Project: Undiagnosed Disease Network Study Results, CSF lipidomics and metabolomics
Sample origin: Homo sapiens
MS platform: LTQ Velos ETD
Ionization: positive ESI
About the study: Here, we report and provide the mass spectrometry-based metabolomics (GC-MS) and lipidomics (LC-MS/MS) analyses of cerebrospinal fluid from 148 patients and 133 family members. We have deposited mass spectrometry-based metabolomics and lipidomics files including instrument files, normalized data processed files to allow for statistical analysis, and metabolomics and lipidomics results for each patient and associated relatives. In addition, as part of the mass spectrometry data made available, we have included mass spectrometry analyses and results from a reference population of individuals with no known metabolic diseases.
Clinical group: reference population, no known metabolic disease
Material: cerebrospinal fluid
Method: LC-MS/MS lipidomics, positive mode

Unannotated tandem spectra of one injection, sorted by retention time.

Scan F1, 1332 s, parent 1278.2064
{611.3492; 15 | 811.9350; 23 | 833.9604; 46 | 1116.3115; 58 | 1119.8378; 59 | 1128.2102; 19 | 1189.2601; 100 | 1190.2681; 56 | 1192.1432; 52 | 1193.7919; 20 | 1200.7878; 34 | 1218.8950; 16 | 1226.6414; 54 | 1260.5594; 27}

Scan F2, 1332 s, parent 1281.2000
{588.1108; 39 | 659.4686; 47 | 809.4740; 100 | 997.8260; 35 | 1004.7510; 40 | 1145.8574; 36 | 1192.0317; 73 | 1193.1244; 68 | 1195.9512; 39 | 1220.9974; 76 | 1221.8563; 44 | 1222.7778; 39 | 1238.0607; 67 | 1249.1389; 36}

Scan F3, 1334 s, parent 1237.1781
{1027.1300; 3 | 1100.1725; 3 | 1101.0552; 15 | 1115.0479; 23 | 1130.2681; 13 | 1131.2039; 46 | 1189.1211; 100 | 1202.4105; 6 | 1203.1254; 29 | 1205.1326; 18 | 1220.2512; 12 | 1221.1335; 43 | 1222.0654; 3}

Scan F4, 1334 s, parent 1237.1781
{1026.2035; 4 | 1099.0073; 6 | 1100.2577; 28 | 1114.1260; 34 | 1128.5182; 3 | 1129.4719; 15 | 1130.3086; 61 | 1188.0448; 100 | 1188.7413; 4 | 1201.6040; 13 | 1202.2546; 31 | 1204.1663; 29 | 1219.4990; 16 | 1220.3730; 56}

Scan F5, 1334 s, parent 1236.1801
{1025.0569; 3 | 1099.0145; 35 | 1113.1207; 30 | 1128.4138; 16 | 1129.0560; 55 | 1187.0074; 100 | 1187.7042; 3 | 1200.4812; 6 | 1201.1477; 38 | 1202.5052; 10 | 1203.1854; 26 | 1218.0132; 7 | 1219.0031; 59 | 1219.6871; 8}

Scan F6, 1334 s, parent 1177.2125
{953.2950; 4 | 965.2070; 3 | 967.0615; 6 | 1040.4409; 5 | 1041.1616; 21 | 1055.0747; 15 | 1071.2445; 7 | 1129.0883; 100 | 1143.0859; 4 | 1144.2429; 2 | 1145.0577; 21 | 1159.6219; 4 | 1160.9600; 45 | 1161.9130; 4}

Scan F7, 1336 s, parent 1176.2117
{952.1776; 5 | 966.0278; 8 | 1039.1865; 9 | 1040.2380; 27 | 1053.4496; 5 | 1054.2513; 26 | 1070.2205; 10 | 1128.1278; 100 | 1128.8547; 5 | 1141.0671; 3 | 1142.2898; 19 | 1144.2318; 29 | 1158.8842; 4 | 1160.1533; 53}

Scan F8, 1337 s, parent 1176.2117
{905.2993; 5 | 951.1240; 7 | 965.2497; 12 | 1039.1504; 48 | 1053.1771; 23 | 1091.4204; 5 | 1126.3584; 8 | 1127.2164; 100 | 1140.6472; 17 | 1141.3340; 51 | 1142.6010; 7 | 1143.2395; 31 | 1158.1962; 10 | 1159.2561; 42}

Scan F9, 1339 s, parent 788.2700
{184.0587; 52 | 207.1467; 7 | 237.0703; 100 | 311.0888; 16 | 355.0891; 8 | 371.0791; 13 | 385.0980; 7 | 429.1398; 4 | 445.0737; 8 | 459.1201; 6 | 519.0979; 3 | 533.1595; 5 | 607.2682; 6 | 769.7622; 3}

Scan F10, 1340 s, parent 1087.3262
{739.7109; 16 | 799.4822; 7 | 836.3598; 11 | 840.7262; 10 | 898.5041; 8 | 987.7068; 8 | 1020.4924; 13 | 1027.6047; 15 | 1038.6348; 11 | 1039.3622; 50 | 1043.8761; 8 | 1053.3521; 18 | 1055.1731; 68 | 1070.9269; 100}

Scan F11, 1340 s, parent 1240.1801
{1028.2596; 6 | 1029.0920; 4 | 1102.3690; 18 | 1103.0992; 29 | 1116.5217; 7 | 1117.1826; 25 | 1133.0880; 13 | 1190.2072; 19 | 1191.1222; 100 | 1205.0793; 52 | 1206.5773; 11 | 1207.2307; 29 | 1222.4742; 21 | 1223.2197; 95}

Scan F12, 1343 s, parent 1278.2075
{537.3493; 37 | 886.7020; 84 | 900.4998; 38 | 998.5764; 37 | 1039.7185; 57 | 1114.8992; 77 | 1136.2009; 57 | 1190.8258; 86 | 1219.4308; 99 | 1235.8833; 56 | 1242.6843; 45 | 1248.8025; 40 | 1260.8643; 76 | 1261.7769; 100}

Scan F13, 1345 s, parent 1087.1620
{412.2688; 2 | 504.4211; 2 | 937.6427; 5 | 966.1511; 6 | 1053.0225; 3 | 1054.1093; 85 | 1069.5085; 21 | 1070.1964; 100 | 1071.4783; 3}

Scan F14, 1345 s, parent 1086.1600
{965.0755; 5 | 1053.0435; 76 | 1069.0482; 100}

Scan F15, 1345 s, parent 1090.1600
{916.6279; 3 | 926.8378; 3 | 1005.1439; 4 | 1027.5577; 4 | 1028.8721; 4 | 1043.9225; 3 | 1054.6261; 2 | 1056.2256; 7 | 1057.1801; 49 | 1071.9617; 7 | 1073.1561; 100 | 1074.1902; 3 | 1075.0222; 4 | 1075.6443; 2}

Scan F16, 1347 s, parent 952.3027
{237.0804; 13 | 607.1519; 3 | 681.2247; 5 | 902.4398; 11 | 903.3226; 100}

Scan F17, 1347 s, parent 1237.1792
{878.2100; 4 | 1101.1768; 24 | 1113.3511; 4 | 1115.1768; 21 | 1177.8630; 4 | 1189.0630; 100 | 1189.7145; 7 | 1202.5747; 11 | 1203.2847; 16 | 1204.5037; 22 | 1205.1688; 84 | 1206.7172; 5 | 1220.1714; 8 | 1221.1550; 68}

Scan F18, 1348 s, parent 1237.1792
{591.2977; 6 | 592.5455; 4 | 896.8211; 5 | 1040.7833; 4 | 1100.1248; 28 | 1114.1985; 28 | 1130.2988; 11 | 1177.2489; 4 | 1188.1881; 75 | 1201.9967; 18 | 1204.1084; 100 | 1218.9465; 10 | 1220.1727; 65 | 1222.2506; 7}

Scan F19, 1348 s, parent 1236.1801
{591.1014; 13 | 592.3522; 7 | 609.1688; 20 | 1025.1599; 10 | 1098.9410; 24 | 1099.5863; 9 | 1113.0858; 30 | 1129.1471; 7 | 1187.0311; 100 | 1201.1273; 38 | 1202.5452; 28 | 1203.2124; 68 | 1218.2878; 10 | 1219.1134; 90}

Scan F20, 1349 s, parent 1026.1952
{147.0661; 20 | 149.0453; 64 | 221.0850; 51 | 225.0435; 17 | 281.0521; 20 | 400.9858; 27 | 460.9525; 31 | 534.9716; 37 | 594.9388; 50 | 608.9911; 16 | 654.9054; 32 | 668.9575; 17 | 728.9246; 100 | 742.9778; 26}

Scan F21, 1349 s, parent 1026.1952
{772.5750; 3 | 905.0884; 16 | 993.1058; 100 | 993.7690; 3 | 1009.0781; 23}

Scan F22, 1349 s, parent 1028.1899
{147.0659; 31 | 149.0451; 88 | 221.0848; 51 | 225.0434; 22 | 400.9860; 22 | 534.9716; 22 | 536.9718; 22 | 595.9384; 25 | 596.9373; 34 | 656.9052; 25 | 728.9244; 25 | 729.9247; 42 | 730.9222; 100 | 744.9747; 27}

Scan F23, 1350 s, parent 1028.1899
{906.0871; 3 | 907.0233; 14 | 994.2045; 25 | 995.0816; 100 | 1010.1482; 10 | 1011.0947; 24}

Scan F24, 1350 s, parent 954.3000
{163.0610; 4 | 207.0687; 3 | 223.0645; 4 | 237.0801; 100 | 238.0807; 23 | 239.0765; 19 | 311.0988; 5}

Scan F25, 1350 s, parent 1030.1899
{147.0661; 28 | 149.0452; 100 | 151.0419; 19 | 221.0850; 54 | 402.9839; 22 | 462.9509; 26 | 536.9683; 20 | 596.9367; 36 | 597.9352; 26 | 598.9330; 28 | 730.9225; 49 | 731.9232; 69 | 732.9218; 100 | 746.9736; 21}

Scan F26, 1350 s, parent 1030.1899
{908.1915; 6 | 909.1474; 13 | 996.2170; 37 | 997.2018; 100 | 1012.1450; 13 | 1013.1730; 25}

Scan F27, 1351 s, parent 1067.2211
{283.1571; 38 | 562.2765; 46 | 684.1735; 14 | 728.3395; 70 | 738.6365; 51 | 769.9447; 24 | 784.3202; 45 | 785.3220; 100 | 786.5891; 60 | 918.7549; 24 | 936.9192; 38 | 937.5465; 13 | 940.2343; 76 | 1023.6334; 24}

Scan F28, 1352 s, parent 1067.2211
{542.1058; 21 | 737.4644; 27 | 756.7707; 25 | 784.5712; 67 | 785.6186; 100 | 810.5940; 25 | 817.3523; 24 | 821.6752; 29 | 953.7355; 21 | 979.2598; 34 | 1028.6665; 23 | 1029.8037; 29 | 1049.1541; 27 | 1049.8788; 78}

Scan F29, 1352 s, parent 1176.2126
{952.0018; 3 | 965.3503; 4 | 966.1516; 7 | 1039.2054; 4 | 1040.0857; 31 | 1054.0756; 12 | 1070.2231; 5 | 1127.5798; 14 | 1128.3066; 59 | 1140.8666; 6 | 1142.1285; 100 | 1143.0863; 5 | 1144.2496; 21 | 1160.0754; 58}

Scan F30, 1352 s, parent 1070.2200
{715.5326; 48 | 729.4568; 39 | 761.5689; 59 | 772.5688; 40 | 805.4617; 55 | 832.6015; 38 | 869.7590; 37 | 982.1652; 65 | 985.4523; 87 | 1010.1303; 74 | 1010.8171; 81 | 1033.7816; 36 | 1051.7844; 38 | 1053.1208; 100}

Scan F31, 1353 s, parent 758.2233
{147.0664; 18 | 149.0456; 59 | 221.0854; 49 | 225.0440; 26 | 239.0962; 12 | 281.0525; 100 | 282.0529; 13 | 299.0631; 60 | 341.0194; 69 | 344.9780; 14 | 355.0716; 43 | 359.0303; 43 | 415.0388; 51 | 429.0907; 15}

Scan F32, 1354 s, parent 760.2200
{149.0456; 79 | 221.0854; 58 | 225.0440; 30 | 281.0525; 100 | 282.0529; 39 | 283.0497; 46 | 299.0630; 60 | 341.0193; 58 | 342.0198; 33 | 343.0173; 47 | 355.0715; 36 | 359.0302; 36 | 415.0386; 33 | 417.0365; 46}

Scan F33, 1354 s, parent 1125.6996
{475.2633; 2 | 696.6490; 3 | 771.6411; 5 | 772.5477; 9 | 841.4835; 6 | 899.4902; 25 | 900.2648; 3 | 955.5975; 79 | 1011.6906; 100 | 1040.8026; 5 | 1065.9434; 4 | 1067.7736; 41 | 1107.9540; 5 | 1108.9010; 4}

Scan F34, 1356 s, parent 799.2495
{184.0789; 100 | 184.8295; 5 | 473.3337; 9 | 479.3589; 4 | 529.4905; 5 | 558.3365; 10 | 563.1266; 5 | 668.1119; 6 | 713.5937; 4 | 721.2845; 7 | 738.6354; 5 | 739.6505; 65 | 769.2504; 6 | 781.7624; 25}

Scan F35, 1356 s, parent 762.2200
{149.0453; 100 | 221.0850; 64 | 281.0521; 92 | 282.0526; 63 | 283.0494; 81 | 299.0628; 55 | 300.0633; 43 | 301.0600; 50 | 341.0188; 43 | 342.0195; 45 | 343.0167; 71 | 357.0685; 38 | 361.0275; 44 | 417.0357; 51}

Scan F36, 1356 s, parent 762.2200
{281.0391; 69 | 282.0251; 58 | 283.0336; 79 | 284.0101; 26 | 429.1055; 16 | 430.1135; 30 | 431.0837; 55 | 432.0814; 36 | 433.0656; 23 | 503.1259; 19 | 504.0953; 43 | 505.1002; 100 | 506.0884; 88 | 507.0554; 66}

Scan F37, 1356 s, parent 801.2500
{184.1719; 100 | 185.1373; 20 | 393.4491; 6 | 561.6056; 5 | 668.4951; 7 | 698.7792; 7 | 712.5430; 8 | 725.2343; 16 | 742.7102; 9 | 743.6658; 14 | 759.3383; 7 | 772.2659; 14 | 782.7522; 41 | 784.1635; 15}

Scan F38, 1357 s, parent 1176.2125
{817.0418; 3 | 951.1694; 10 | 965.1589; 17 | 1039.0891; 82 | 1053.1704; 15 | 1068.7075; 4 | 1069.3424; 10 | 1090.7469; 5 | 1127.1080; 100 | 1140.5571; 16 | 1141.2507; 80 | 1143.1027; 25 | 1158.6854; 11 | 1159.3536; 18}

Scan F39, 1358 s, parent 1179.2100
{954.2418; 5 | 968.0992; 8 | 1040.1787; 4 | 1041.2156; 12 | 1042.0952; 52 | 1055.3979; 10 | 1056.0748; 11 | 1071.9677; 12 | 1129.1852; 9 | 1130.0707; 71 | 1144.0543; 100 | 1145.0885; 4 | 1146.0948; 12 | 1162.1051; 20}

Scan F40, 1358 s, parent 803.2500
{184.0985; 31 | 401.1035; 5 | 414.4946; 6 | 455.2640; 4 | 460.8450; 4 | 509.3127; 4 | 661.5923; 5 | 662.7263; 13 | 679.6821; 17 | 680.5580; 6 | 759.7144; 100 | 760.6638; 45 | 775.1025; 4 | 785.8508; 5}

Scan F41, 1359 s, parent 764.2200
{281.0468; 29 | 282.0372; 33 | 283.0259; 77 | 284.0360; 43 | 285.0206; 41 | 431.1065; 29 | 432.0663; 34 | 433.0626; 46 | 434.0562; 21 | 505.1329; 32 | 506.1492; 48 | 507.0875; 100 | 508.1019; 53 | 509.0641; 55}

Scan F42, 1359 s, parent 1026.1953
{147.0660; 21 | 149.0453; 76 | 221.0850; 53 | 225.0439; 18 | 281.0518; 21 | 400.9868; 26 | 460.9528; 37 | 534.9723; 39 | 594.9390; 50 | 654.9050; 37 | 668.9597; 19 | 674.5220; 17 | 728.9242; 100 | 742.9771; 22}

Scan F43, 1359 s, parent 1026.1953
{771.5602; 3 | 772.6411; 9 | 905.1568; 18 | 993.1007; 100 | 1009.1578; 30}

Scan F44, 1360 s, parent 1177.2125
{967.2249; 9 | 1040.4001; 10 | 1041.1526; 55 | 1054.4878; 4 | 1055.2273; 8 | 1069.9617; 4 | 1071.2239; 13 | 1128.5787; 11 | 1129.2108; 46 | 1142.4767; 29 | 1143.3063; 100 | 1144.5043; 7 | 1145.2148; 11 | 1161.1560; 25}

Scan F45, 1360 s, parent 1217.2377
{573.1957; 38 | 757.1081; 40 | 820.6716; 49 | 849.6887; 52 | 901.9036; 52 | 908.2808; 50 | 988.3419; 54 | 1028.0973; 63 | 1049.6383; 69 | 1130.6733; 81 | 1133.1459; 79 | 1143.9037; 39 | 1158.8871; 42 | 1185.7869; 100}

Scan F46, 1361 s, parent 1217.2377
{661.0979; 29 | 796.6294; 26 | 896.6066; 100 | 996.1016; 33 | 1051.7139; 36 | 1054.5708; 29 | 1055.3289; 26 | 1129.1531; 47 | 1132.1150; 76 | 1154.2966; 29 | 1159.0052; 90 | 1178.6547; 50 | 1184.6379; 43 | 1199.2876; 26}

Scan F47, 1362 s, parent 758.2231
{147.0662; 18 | 149.0454; 55 | 221.0851; 47 | 225.0437; 24 | 239.0959; 12 | 281.0522; 100 | 299.0627; 58 | 326.9671; 12 | 341.0190; 69 | 344.9776; 14 | 355.0712; 42 | 359.0299; 44 | 415.0384; 54 | 429.0901; 17}

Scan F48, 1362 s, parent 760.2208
{149.0453; 83 | 221.0850; 57 | 225.0435; 32 | 281.0520; 100 | 282.0524; 44 | 283.0493; 39 | 299.0625; 60 | 341.0190; 54 | 342.0192; 31 | 343.0169; 40 | 355.0707; 33 | 359.0299; 39 | 415.0378; 29 | 417.0358; 39}

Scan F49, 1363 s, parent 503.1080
{147.0661; 33 | 149.0453; 98 | 167.0557; 12 | 221.0851; 28 | 239.0961; 7 | 281.0520; 100 | 299.0625; 63 | 326.9667; 32 | 341.0188; 25 | 344.9772; 36 | 359.0294; 15 | 415.0379; 47}

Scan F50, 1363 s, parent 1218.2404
{263.1748; 5 | 283.0198; 11 | 341.3038; 6 | 480.2620; 5 | 489.8922; 5 | 513.2864; 15 | 575.2412; 11 | 593.2511; 100 | 652.4739; 5 | 768.9181; 5 | 883.5241; 5 | 921.4697; 5 | 1128.9331; 4 | 1182.0801; 5}

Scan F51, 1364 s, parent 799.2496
{184.0788; 100 | 547.4258; 3 | 598.4518; 2 | 738.9610; 2 | 739.6970; 3 | 766.8940; 2 | 781.7773; 22}

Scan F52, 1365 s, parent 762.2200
{149.0452; 100 | 221.0849; 53 | 281.0522; 77 | 282.0521; 49 | 283.0493; 90 | 299.0620; 46 | 300.0626; 38 | 301.0595; 62 | 341.0187; 43 | 342.0197; 37 | 343.0160; 79 | 357.0687; 35 | 361.0271; 46 | 417.0353; 49}

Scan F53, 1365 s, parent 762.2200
{281.0137; 70 | 282.0756; 49 | 283.0333; 80 | 284.0503; 26 | 285.0311; 15 | 301.1339; 16 | 430.1039; 29 | 431.0952; 57 | 432.1272; 32 | 433.0740; 29 | 504.1229; 31 | 505.1152; 100 | 506.0965; 80 | 507.0864; 100}

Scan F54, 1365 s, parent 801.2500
{184.0247; 100 | 185.1321; 10 | 253.2219; 3 | 355.0919; 3 | 615.4291; 2 | 637.1332; 2 | 737.4277; 4 | 783.3755; 7}

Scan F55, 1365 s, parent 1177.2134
{509.2938; 11 | 744.3815; 3 | 966.0898; 8 | 1039.5945; 14 | 1040.2242; 45 | 1053.7247; 10 | 1054.4169; 6 | 1070.1016; 17 | 1128.1201; 64 | 1142.1156; 100 | 1143.1888; 5 | 1144.1877; 33 | 1159.2693; 16 | 1160.1980; 77}

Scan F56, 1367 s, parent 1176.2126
{951.1865; 10 | 965.1545; 18 | 1039.0776; 34 | 1053.0929; 15 | 1055.0872; 5 | 1068.6543; 9 | 1069.3342; 25 | 1090.8289; 6 | 1126.5464; 11 | 1127.3033; 54 | 1141.1257; 95 | 1143.1334; 42 | 1158.5209; 26 | 1159.2469; 100}

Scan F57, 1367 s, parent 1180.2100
{955.0613; 6 | 969.2410; 5 | 1041.3755; 6 | 1043.1500; 24 | 1057.2329; 8 | 1073.1302; 19 | 1129.8044; 5 | 1130.5190; 8 | 1131.1503; 49 | 1144.5178; 10 | 1145.2019; 58 | 1147.0880; 18 | 1161.9071; 9 | 1163.2047; 100}

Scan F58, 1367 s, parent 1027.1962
{147.0662; 34 | 149.0453; 89 | 221.0850; 61 | 225.0435; 23 | 281.0520; 24 | 460.9536; 20 | 536.9695; 21 | 594.9357; 22 | 596.9390; 38 | 656.9037; 32 | 728.9252; 27 | 729.9303; 27 | 730.9233; 100 | 744.9747; 25}

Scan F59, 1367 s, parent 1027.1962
{833.1360; 2 | 906.1439; 3 | 907.0942; 16 | 995.0691; 79 | 1009.6339; 3 | 1011.0533; 100}

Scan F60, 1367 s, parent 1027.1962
{147.0659; 28 | 149.0453; 88 | 221.0849; 71 | 225.0436; 29 | 281.0519; 25 | 400.9853; 28 | 460.9519; 33 | 534.9720; 28 | 535.9712; 27 | 594.9384; 38 | 595.9377; 38 | 655.9073; 33 | 728.9251; 52 | 729.9255; 100}

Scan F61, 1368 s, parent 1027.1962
{745.5790; 4 | 832.1869; 2 | 905.4388; 5 | 906.1169; 14 | 994.0567; 84 | 1010.0964; 100}

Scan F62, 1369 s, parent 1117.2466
{532.1252; 14 | 631.8188; 15 | 826.5522; 16 | 831.0388; 12 | 980.0250; 15 | 981.1212; 40 | 995.2785; 100 | 1029.2474; 12 | 1069.2491; 51 | 1074.9817; 24 | 1076.1113; 21 | 1083.2906; 26 | 1085.3760; 38 | 1101.1440; 60}

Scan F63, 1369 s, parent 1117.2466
{612.6633; 20 | 630.5966; 19 | 905.4019; 11 | 906.1911; 22 | 980.2795; 18 | 994.2166; 83 | 1010.2977; 28 | 1068.1729; 100 | 1075.0441; 14 | 1077.0482; 11 | 1082.2832; 32 | 1084.1959; 18 | 1099.3528; 59 | 1100.2194; 70}

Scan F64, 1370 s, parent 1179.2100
{510.3553; 9 | 1041.2841; 7 | 1042.1482; 16 | 1054.4537; 7 | 1056.1663; 8 | 1067.6716; 6 | 1072.1097; 18 | 1119.2638; 10 | 1130.2310; 51 | 1144.2645; 44 | 1146.2673; 20 | 1161.5325; 20 | 1162.1954; 100 | 1163.2787; 8}

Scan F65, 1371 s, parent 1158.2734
{571.3102; 35 | 729.3588; 31 | 771.6776; 32 | 812.9278; 41 | 824.7027; 36 | 829.7201; 79 | 929.5857; 50 | 936.9711; 38 | 997.2637; 31 | 1058.7952; 41 | 1074.7194; 36 | 1081.6123; 36 | 1099.3468; 87 | 1142.0668; 100}

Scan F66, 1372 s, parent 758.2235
{147.0662; 20 | 149.0454; 58 | 221.0851; 48 | 225.0437; 28 | 239.0957; 14 | 281.0522; 100 | 285.0104; 13 | 299.0626; 60 | 326.9669; 15 | 341.0189; 74 | 344.9775; 18 | 355.0710; 41 | 359.0298; 48 | 415.0381; 48}

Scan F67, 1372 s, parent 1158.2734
{505.2385; 87 | 506.2847; 100 | 772.6818; 41 | 821.6965; 42 | 823.6873; 56 | 829.4415; 63 | 830.4527; 62 | 973.5145; 54 | 1097.8282; 56 | 1098.9792; 68 | 1101.0189; 63 | 1116.3887; 64 | 1123.3419; 87 | 1139.5369; 86}

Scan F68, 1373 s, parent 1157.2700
{505.2811; 95 | 506.2908; 29 | 576.2133; 16 | 772.6743; 20 | 828.7093; 100 | 874.7090; 22 | 901.4111; 17 | 1056.6659; 18 | 1072.7211; 17 | 1096.8593; 19 | 1105.7267; 21 | 1121.5193; 21 | 1138.7086; 38 | 1139.6853; 31}

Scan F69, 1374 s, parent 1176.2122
{629.4171; 15 | 843.5668; 20 | 894.7343; 24 | 1040.2084; 25 | 1041.5236; 24 | 1057.0585; 16 | 1071.2563; 79 | 1132.7852; 26 | 1142.0365; 19 | 1143.1831; 32 | 1145.1951; 24 | 1160.8640; 100 | 1161.7422; 15 | 1166.8513; 48}

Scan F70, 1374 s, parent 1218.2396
{573.1923; 86 | 574.2922; 78 | 575.3411; 13 | 578.2689; 19 | 593.4727; 65 | 913.6924; 22 | 934.2816; 100 | 935.6324; 31 | 1043.3175; 12 | 1070.4819; 25 | 1117.4198; 35 | 1159.7710; 28 | 1168.0999; 42 | 1173.9965; 68}

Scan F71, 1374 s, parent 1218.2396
{573.3550; 100 | 771.7429; 6 | 859.6583; 5 | 925.7317; 9 | 1030.7966; 5 | 1049.7550; 8 | 1129.7560; 5 | 1157.9255; 10 | 1160.6338; 9 | 1176.4766; 9 | 1181.0438; 5 | 1181.8882; 14 | 1184.3596; 5 | 1200.0857; 17}

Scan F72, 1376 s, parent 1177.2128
{766.5747; 52 | 812.5696; 31 | 840.9227; 94 | 893.4104; 39 | 967.6230; 46 | 996.6555; 59 | 1014.7730; 26 | 1069.8306; 44 | 1091.8063; 42 | 1092.8688; 36 | 1117.8916; 21 | 1142.1218; 100 | 1144.5680; 29 | 1160.2179; 54}

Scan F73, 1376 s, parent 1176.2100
{719.2724; 27 | 904.3573; 25 | 1025.7456; 32 | 1026.8608; 63 | 1039.1659; 54 | 1069.1111; 95 | 1088.6652; 29 | 1090.7828; 73 | 1091.6216; 72 | 1115.8593; 53 | 1117.9764; 34 | 1141.2461; 95 | 1141.9454; 26 | 1159.1351; 100}

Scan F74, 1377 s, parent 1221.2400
{557.2002; 14 | 593.4210; 100 | 594.3967; 20 | 762.5444; 22 | 795.9428; 13 | 800.7773; 13 | 816.3564; 16 | 1051.1193; 13 | 1136.9081; 14 | 1139.9166; 18 | 1161.6910; 14 | 1163.0573; 18 | 1166.1196; 15 | 1190.1935; 16}

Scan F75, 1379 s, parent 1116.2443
{980.1819; 21 | 994.2835; 12 | 1010.2586; 6 | 1011.7419; 7 | 1029.0481; 6 | 1067.9686; 51 | 1068.9275; 7 | 1075.9772; 6 | 1082.1871; 100 | 1084.0632; 16 | 1087.1554; 8 | 1089.2356; 12 | 1099.2382; 19 | 1100.2100; 36}

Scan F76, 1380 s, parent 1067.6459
{157.1611; 3 | 159.8533; 3 | 211.0297; 3 | 240.1929; 3 | 292.2013; 3 | 313.9696; 3 | 787.3344; 12 | 843.3968; 68 | 899.4594; 86 | 900.1722; 3 | 914.9731; 3 | 920.1814; 3 | 955.5218; 100 | 1011.5831; 20}

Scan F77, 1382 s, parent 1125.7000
{772.5581; 3 | 818.0120; 4 | 935.8235; 4 | 938.0188; 4 | 1006.7118; 5 | 1011.6155; 3 | 1040.5198; 13 | 1065.6182; 11 | 1066.7478; 5 | 1067.6984; 100 | 1075.9663; 3 | 1107.1766; 8 | 1108.1591; 15 | 1108.8949; 6}

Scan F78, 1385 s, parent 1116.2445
{905.1561; 12 | 979.2003; 17 | 993.2855; 47 | 1009.1077; 100 | 1028.0333; 22 | 1057.0414; 12 | 1067.3116; 45 | 1074.9785; 22 | 1075.8385; 9 | 1080.4854; 20 | 1081.3696; 77 | 1083.3726; 14 | 1098.0710; 12 | 1099.1991; 52}

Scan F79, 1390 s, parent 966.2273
{147.0661; 25 | 149.0453; 74 | 221.0850; 70 | 225.0436; 24 | 239.0957; 20 | 281.0520; 24 | 299.0625; 14 | 311.2953; 16 | 400.9857; 20 | 460.9526; 33 | 475.0048; 12 | 534.9716; 48 | 594.9388; 63 | 668.9573; 100}

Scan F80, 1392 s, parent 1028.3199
{163.0609; 3 | 207.0697; 4 | 223.0644; 6 | 237.0802; 100 | 238.0808; 23 | 239.0768; 15 | 311.0989; 5 | 312.0993; 2}

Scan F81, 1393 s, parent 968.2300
{147.0662; 34 | 149.0453; 98 | 221.0849; 75 | 222.0851; 20 | 225.0440; 29 | 239.0961; 23 | 281.0517; 22 | 460.9541; 20 | 536.9683; 31 | 594.9392; 21 | 596.9379; 51 | 668.9579; 19 | 669.9576; 29 | 670.9567; 100}

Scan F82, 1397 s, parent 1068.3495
{787.4824; 5 | 788.5312; 6 | 956.5869; 3 | 957.6634; 12 | 1012.6788; 16 | 1013.6248; 100 | 1014.4001; 3}

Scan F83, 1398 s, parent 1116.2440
{892.2338; 18 | 979.6121; 32 | 980.2844; 53 | 1010.2230; 11 | 1029.3196; 14 | 1067.1464; 13 | 1068.2013; 100 | 1075.0211; 23 | 1076.0349; 16 | 1081.4392; 21 | 1082.4297; 31 | 1084.2416; 46 | 1099.6088; 23 | 1100.4001; 18}

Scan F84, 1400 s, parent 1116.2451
{771.4340; 10 | 905.1179; 10 | 955.5975; 12 | 979.1800; 27 | 1009.3281; 17 | 1011.7580; 23 | 1028.0980; 19 | 1067.3403; 82 | 1068.1664; 20 | 1081.4001; 42 | 1083.2179; 25 | 1088.6527; 100 | 1097.9760; 16 | 1098.9342; 26}

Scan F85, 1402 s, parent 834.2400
{149.0454; 51 | 221.0852; 67 | 225.0439; 23 | 281.0522; 58 | 282.0527; 22 | 283.0495; 23 | 285.0107; 25 | 299.0627; 36 | 341.0189; 26 | 355.0712; 100 | 356.0718; 50 | 357.0691; 69 | 415.0383; 20 | 417.0361; 20}

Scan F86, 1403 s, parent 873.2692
{309.2576; 70 | 506.2828; 32 | 553.6244; 15 | 710.5827; 100 | 711.3720; 30 | 712.1103; 20 | 812.4458; 30 | 813.6016; 44 | 815.6368; 19 | 836.3964; 21 | 838.6298; 13 | 854.7208; 55 | 855.6184; 64 | 856.8288; 43}

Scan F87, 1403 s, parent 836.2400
{149.0452; 55 | 221.0850; 58 | 223.0813; 35 | 281.0519; 41 | 282.0523; 29 | 283.0492; 43 | 301.0601; 29 | 343.0165; 33 | 355.0710; 57 | 356.0716; 52 | 357.0686; 100 | 358.0691; 41 | 359.0643; 28 | 417.0352; 30}

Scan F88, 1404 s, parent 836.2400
{267.0094; 7 | 281.0568; 14 | 282.0721; 11 | 283.0554; 17 | 355.0751; 53 | 356.0912; 49 | 357.0640; 100 | 358.0806; 38 | 359.0657; 30 | 431.1163; 14 | 505.1267; 16 | 506.1106; 10 | 507.0602; 12 | 819.1382; 17}

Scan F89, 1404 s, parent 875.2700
{253.1866; 12 | 507.2661; 15 | 595.5300; 19 | 631.4905; 22 | 666.4010; 24 | 797.9465; 18 | 815.6384; 21 | 816.5829; 100 | 822.4873; 38}

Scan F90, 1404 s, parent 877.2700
{356.1233; 15 | 401.1177; 17 | 474.9732; 31 | 535.6679; 17 | 592.4539; 21 | 638.9832; 20 | 655.8210; 18 | 789.0593; 47 | 818.3441; 29 | 841.5797; 46 | 858.8134; 23 | 859.8380; 100 | 860.5522; 26 | 865.7170; 16}

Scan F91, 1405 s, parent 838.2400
{283.0344; 27 | 285.0161; 13 | 355.0933; 30 | 356.1714; 40 | 357.0743; 100 | 358.0685; 73 | 359.0630; 82 | 360.0721; 24 | 433.0756; 16 | 506.1099; 14 | 507.0917; 22 | 778.6547; 86 | 779.6577; 24 | 821.0710; 22}
